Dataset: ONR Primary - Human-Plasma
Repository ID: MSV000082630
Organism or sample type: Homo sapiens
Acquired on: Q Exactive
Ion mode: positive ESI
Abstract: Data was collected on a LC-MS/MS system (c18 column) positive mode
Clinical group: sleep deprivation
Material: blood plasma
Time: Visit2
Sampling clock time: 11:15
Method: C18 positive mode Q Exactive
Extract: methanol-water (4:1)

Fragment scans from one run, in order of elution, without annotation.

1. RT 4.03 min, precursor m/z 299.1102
- tall: 271.144 299.108
- medium: 212.129 284.115 225.101 235.067 211.124 80.961 221.106

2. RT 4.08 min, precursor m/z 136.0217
- tall: 136.022
- short: 107.085 91.054 107.049 67.055 79.054 82.065 83.947

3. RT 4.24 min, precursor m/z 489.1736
- tall: 443.142
- medium: 172.943 425.132 407.119 190.953 327.162 345.173
- short: 195.958 444.144 154.932 56.965 375.652 161.857

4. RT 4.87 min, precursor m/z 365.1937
- tall: 365.195
- medium: 69.045 126.052 262.214 307.271 319.144 240.232
- short: 347.271 93.880 262.243 70.971

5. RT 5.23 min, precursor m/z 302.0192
- tall: 112.099
- medium: 72.937 70.065
- short: 302.017 256.884 71.930 256.911 82.085 238.872 162.009 73.035 72.097

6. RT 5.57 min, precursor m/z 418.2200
- tall: 119.086 120.089
- medium: 121.092

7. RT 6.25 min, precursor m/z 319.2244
- tall: 319.222
- medium: 58.958

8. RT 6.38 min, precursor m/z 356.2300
- tall: 320.255
- medium: 315.190 90.977
- short: 144.054 55.937 52.950

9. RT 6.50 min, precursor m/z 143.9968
- tall: 121.966 79.018 88.023
- medium: 84.960 122.019 56.965 62.929 120.965 103.956
- short: 70.013 102.970 120.024 120.981 80.016 97.008 60.958 97.029

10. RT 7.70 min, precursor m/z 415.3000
- tall: 376.318 377.321
- medium: 119.086 378.326
- short: 375.172 227.790 270.040 133.102 91.912 95.086 81.070

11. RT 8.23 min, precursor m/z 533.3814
- tall: 253.141 255.156
- medium: 533.378
- short: 254.147 242.121 137.835 280.691 341.856 469.081 366.133 193.832 66.999 51.016

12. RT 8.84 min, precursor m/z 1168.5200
- tall: 297.123 299.138
- medium: 583.255 91.910 298.126 584.258
- short: 91.915 731.354 483.340 515.279 205.115 55.944

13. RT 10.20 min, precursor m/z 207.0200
- tall: 115.964
- medium: 133.975 184.002
- short: 165.990 116.972 156.991

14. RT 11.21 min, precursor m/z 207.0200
- tall: 115.964
- medium: 133.975 184.001
- short: 165.991 116.972 156.991

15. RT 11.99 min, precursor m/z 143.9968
- tall: 84.960 79.018 121.966 88.023
- medium: 122.019 102.970 120.965 56.965 120.981 120.024 62.929 60.958
- short: 70.013 103.956 97.008 61.928 97.029 118.968 116.972 98.096 119.969 134.013

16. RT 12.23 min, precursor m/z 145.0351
- tall: 122.019 121.966
- medium: 84.960
- short: 62.929 97.008 102.970 103.955 120.981 104.009 145.035
